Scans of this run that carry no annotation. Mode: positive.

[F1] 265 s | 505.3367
84.081 57
147.075 60
149.063 58
166.088 56
245.078 56
263.087 58
382.110 56
394.200 56
503.308 105
505.335 999

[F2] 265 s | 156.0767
110.069 201
112.038 327
121.040 194
139.072 55
156.075 999

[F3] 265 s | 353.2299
215.143 621
235.134 679
237.111 727
279.256 756
289.181 485
295.212 689
307.199 999
319.229 766
334.183 640
351.235 659

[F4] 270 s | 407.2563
95.081 105
121.043 83
139.048 282
157.062 93
173.132 114
191.074 114
205.199 97
267.167 110
336.711 90
407.258 999

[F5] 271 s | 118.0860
118.086 999

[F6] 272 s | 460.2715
93.068 113
95.090 106
196.171 98
260.164 106
288.160 320
321.251 236
339.251 126
443.248 120
458.249 108
460.271 999

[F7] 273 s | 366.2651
120.065 61
130.049 46
210.116 83
212.124 55
228.124 46
229.196 72
247.199 49
348.258 326
349.261 138
366.267 999

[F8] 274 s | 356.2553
115.086 166
159.074 455
175.115 153
199.192 197
221.104 150
227.189 186
339.224 999
340.234 259
354.231 239
354.267 179

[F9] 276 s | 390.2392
164.089 33
165.089 32
193.085 31
219.113 44
240.235 41
337.108 35
344.240 197
345.234 78
388.331 39
390.242 999

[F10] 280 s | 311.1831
211.132 53
229.086 56
238.133 40
248.243 55
252.199 40
271.272 52
277.217 144
293.215 90
309.279 37
311.181 999

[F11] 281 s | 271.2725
105.066 78
107.081 135
108.082 92
175.150 146
211.120 87
229.212 99
230.222 95
240.228 484
254.222 124
271.271 999

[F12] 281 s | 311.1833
95.085 152
113.021 173
123.119 173
147.081 169
179.103 199
238.105 150
275.198 228
309.087 147
309.207 138
311.183 999

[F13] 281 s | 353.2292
131.090 123
156.078 125
175.108 130
230.142 176
301.216 160
315.094 157
329.200 141
351.209 162
351.309 224
353.229 999

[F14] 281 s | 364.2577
110.074 999
127.080 447
154.095 372
156.075 686
167.066 302
189.134 534
291.271 627
293.261 378
328.286 476
362.319 343

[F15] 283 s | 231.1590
107.084 613
125.091 879
161.131 999
195.183 213

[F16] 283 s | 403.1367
99.046 161
103.048 146
298.241 148
327.099 227
345.109 168
358.075 278
373.092 999
374.097 176
388.121 242
389.118 148

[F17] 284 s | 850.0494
236.968 103
248.914 109
319.921 104
523.947 91
543.976 102
675.964 199
808.001 999
808.993 259
809.047 84
850.042 385

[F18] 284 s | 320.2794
108.071 253
111.076 341
163.114 257
169.103 320
224.217 228
256.214 287
284.261 320
302.276 219
318.301 337
320.283 999

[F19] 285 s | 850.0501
319.934 102
523.955 126
543.943 118
543.972 97
563.957 76
675.976 244
808.005 999
809.010 253
847.337 96
850.052 294

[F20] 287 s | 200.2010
115.876 54
116.106 191
183.149 133
200.198 999

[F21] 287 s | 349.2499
88.080 142
95.091 142
111.064 154
163.071 132
248.156 120
289.214 464
315.197 150
330.272 126
331.225 162
349.247 999

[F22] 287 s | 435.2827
105.072 90
138.024 81
219.174 72
259.131 76
373.278 76
374.276 94
415.246 76
433.227 95
433.260 92
435.284 999

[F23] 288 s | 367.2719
109.106 511
136.114 526
181.128 610
229.198 892
247.199 580
331.206 656
348.261 458
349.230 572
365.133 549
365.206 999

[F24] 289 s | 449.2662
113.094 81
138.056 95
174.080 111
191.098 79
224.167 90
314.013 78
330.215 103
346.272 76
431.257 90
449.265 999

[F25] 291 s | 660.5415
197.185 27
198.212 25
211.143 26
280.265 295
281.264 56
282.277 26
298.276 70
316.286 999
317.291 174
318.288 55

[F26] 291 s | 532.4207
139.052 54
250.248 97
251.263 55
260.240 47
280.261 339
281.274 61
298.274 154
299.285 131
316.284 999
317.282 142

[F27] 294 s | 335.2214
112.088 189
120.063 187
132.087 176
163.146 195
221.180 154
279.225 176
290.240 187
299.121 211
316.284 261
335.218 999

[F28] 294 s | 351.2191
182.964 122
209.110 97
278.089 113
291.204 111
315.209 108
317.159 138
332.225 181
333.157 131
349.202 255
351.223 999

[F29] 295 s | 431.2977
123.054 123
130.048 98
141.065 999
142.073 176
176.098 86
217.155 105
252.235 113
370.234 95
371.256 283
429.282 107

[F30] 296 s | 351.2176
105.070 217
129.071 222
133.062 169
152.116 194
242.192 127
292.230 155
314.202 135
330.191 132
334.253 132
351.221 999

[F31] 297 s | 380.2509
110.068 200
168.071 250
189.109 193
195.052 211
207.169 208
305.296 215
359.216 208
363.262 292
378.304 489
380.246 999

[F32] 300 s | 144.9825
103.958 257
104.963 144
121.969 999
122.971 96
131.965 331
144.985 889

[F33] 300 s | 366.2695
110.071 210
111.080 25
137.131 23
156.077 232
212.129 34
292.193 33
320.269 24
348.251 381
349.257 58
366.271 999

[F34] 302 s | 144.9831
121.966 639
122.963 143
123.964 58
144.980 999

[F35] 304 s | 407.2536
121.041 104
147.077 39
195.108 30
314.240 26
319.165 28
389.241 130
405.243 35
405.272 35
405.300 28
407.251 999

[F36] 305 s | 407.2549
121.037 164
130.074 55
139.044 74
251.202 57
275.222 90
327.232 55
389.247 127
390.262 62
391.268 54
407.256 999

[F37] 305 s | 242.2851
99.115 999
110.073 921
149.136 740
160.111 726
184.163 714
213.149 532
225.103 792

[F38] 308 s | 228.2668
164.965 132
181.162 103
184.210 99
191.185 127
210.187 84
228.271 999

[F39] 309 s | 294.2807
167.059 50
182.080 31
189.111 40
209.123 33
221.110 39
274.252 60
277.214 121
279.185 36
292.266 87
294.280 999

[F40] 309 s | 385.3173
93.071 67
149.131 93
158.090 101
159.075 127
175.122 85
326.261 161
367.258 350
368.266 154
383.238 783
385.315 999

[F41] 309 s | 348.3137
121.097 108
123.041 64
171.113 67
177.167 73
217.136 100
255.150 66
328.288 75
330.296 181
331.306 69
348.314 999

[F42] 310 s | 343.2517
109.102 420
125.099 301
130.047 968
139.111 423
147.077 429
227.200 517
235.194 269
324.291 320
325.241 545
343.253 999

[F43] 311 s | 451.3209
143.083 88
151.983 97
211.200 105
240.020 80
268.266 999
269.266 424
278.018 91
313.205 83
449.245 110
451.326 579

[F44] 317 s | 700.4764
99.042 315
235.117 278
268.262 999
269.266 349
286.275 875
287.264 293
318.303 526
325.109 255
328.233 327
345.267 263

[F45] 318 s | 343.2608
129.068 203
130.051 999
147.078 482
163.075 144
197.118 89
214.218 93
240.230 340
326.242 107
341.225 111
343.264 772

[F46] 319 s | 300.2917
125.130 63
151.145 54
189.116 59
268.267 172
269.262 74
271.284 69
282.207 78
282.279 339
283.283 100
300.293 999

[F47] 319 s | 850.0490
245.933 44
348.982 45
431.936 40
543.958 58
563.961 43
655.970 41
675.990 97
808.003 999
809.002 164
850.048 312

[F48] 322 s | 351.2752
141.101 326
149.129 83
155.117 77
175.141 74
189.169 71
231.212 293
235.180 63
248.237 127
291.244 999
292.248 194

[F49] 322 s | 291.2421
81.068 105
97.070 143
231.212 274
271.276 199
272.291 140
274.183 112
289.195 126
289.247 126
289.291 427
291.242 999

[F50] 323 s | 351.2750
98.095 263
109.103 199
129.078 211
133.102 339
148.122 220
231.213 559
248.238 330
291.237 999
319.226 223
323.129 217

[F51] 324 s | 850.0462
236.959 62
268.000 60
288.286 68
319.932 82
523.947 67
563.958 112
656.004 74
808.002 999
809.006 268
850.052 430

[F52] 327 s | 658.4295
278.284 38
308.293 313
309.298 39
310.299 23
326.303 158
327.304 37
337.096 46
344.313 999
345.317 191
346.314 38

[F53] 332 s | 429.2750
97.009 71
99.045 112
157.099 109
187.147 86
202.115 100
226.178 87
303.101 87
361.225 73
391.292 74
429.271 999

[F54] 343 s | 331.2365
109.103 99
221.154 86
227.225 72
233.191 68
251.201 85
252.200 68
253.217 75
255.235 70
271.204 999
272.208 318

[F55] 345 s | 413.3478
101.059 98
133.066 132
159.074 196
237.218 183
281.134 100
354.313 140
395.287 999
396.295 140
411.276 105
413.352 305

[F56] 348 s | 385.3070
120.069 408
144.103 456
148.074 414
175.109 999
324.154 462
327.248 822
367.288 483
368.313 505
383.285 994
385.303 833

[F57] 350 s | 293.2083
109.093 82
141.099 70
170.111 72
225.064 80
231.207 116
257.224 70
275.200 138
275.234 59
276.181 84
293.206 999

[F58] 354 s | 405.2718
103.061 767
236.197 697
243.107 616
279.169 697
280.259 639
289.148 999
335.218 674
338.279 639
371.264 813
403.249 825

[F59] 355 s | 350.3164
111.116 105
151.147 81
155.145 76
209.182 72
219.212 73
261.095 74
308.172 107
311.185 91
348.336 88
350.321 999

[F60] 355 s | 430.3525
145.051 272
178.033 86
201.134 89
207.179 160
293.205 117
337.265 114
350.169 78
394.307 78
428.299 86
430.355 999

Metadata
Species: Homo sapiens
Acquired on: maXis
Preparation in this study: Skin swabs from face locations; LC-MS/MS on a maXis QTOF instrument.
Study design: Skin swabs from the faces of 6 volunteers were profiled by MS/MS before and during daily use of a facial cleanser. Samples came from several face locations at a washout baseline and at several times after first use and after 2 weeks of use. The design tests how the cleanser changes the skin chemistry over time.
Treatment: Colgate facial cleanser
Material: facial skin swab
Time: day 14, 0 hours after use
Data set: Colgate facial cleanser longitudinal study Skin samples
